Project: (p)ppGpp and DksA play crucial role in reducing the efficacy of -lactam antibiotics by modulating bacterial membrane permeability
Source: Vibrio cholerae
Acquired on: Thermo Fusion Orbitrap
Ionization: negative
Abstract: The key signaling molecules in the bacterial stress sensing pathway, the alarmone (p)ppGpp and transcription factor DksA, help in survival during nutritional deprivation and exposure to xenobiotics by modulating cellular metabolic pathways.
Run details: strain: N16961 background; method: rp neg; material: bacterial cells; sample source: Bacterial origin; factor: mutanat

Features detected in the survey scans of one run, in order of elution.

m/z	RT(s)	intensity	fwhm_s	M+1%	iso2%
501.0356	655	8.1e3	41	-	-
397.0106	655	7.2e3	62	-	-
274.9962	655	6.7e3	28	-	-
290.9876	655	6.7e3	19	-	-
388.9853	655	6.7e3	12	-	-
615.0453	655	6.7e3	23	-	-
468.9924	655	6.3e3	16	-	-
545.0243	655	6.2e3	11	-	-
598.5169	655	6.1e3	28	-	-
447.0271	655	5.5e3	7	-	-
344.9971	655	5.4e3	25	-	-
509.0044	655	5.3e3	14	-	-
655.0013	655	5.1e3	23	-	-
257.0020	655	5.0e3	26	-	-
502.9948	655	4.9e3	19	-	-
396.9913	655	4.9e3	12	-	-
429.0167	655	4.8e3	16	-	-
299.0163	655	4.6e3	18	-	-
529.0110	655	4.5e3	9	-	-
589.0304	655	4.5e3	23	-	-
91.0140	657	9.1e3	46	-	-
369.0355	657	8.8e3	101	-	-
762.4025	657	7.9e3	23	-	-
547.0210	657	7.1e3	18	-	-
657.4503	657	6.6e3	21	-	-
144.0665	657	6.5e3	32	-	-
579.0271	657	6.4e3	32	-	-
470.9883	657	6.1e3	25	-	-
593.0054	657	5.9e3	7	-	-
633.0354	657	5.7e3	12	-	-
667.0384	657	5.1e3	11	-	-
543.0080	657	5.1e3	9	-	-
615.0084	657	5.0e3	12	-	-
508.9853	657	4.9e3	18	-	-
186.9823	657	4.9e3	12	-	-
497.0238	657	4.8e3	11	-	-
557.0038	657	4.3e3	9	-	-
725.4725	659	2.4e4	21	53	-
389.2101	659	8.8e3	58	-	-
792.4356	659	7.4e3	18	-	-
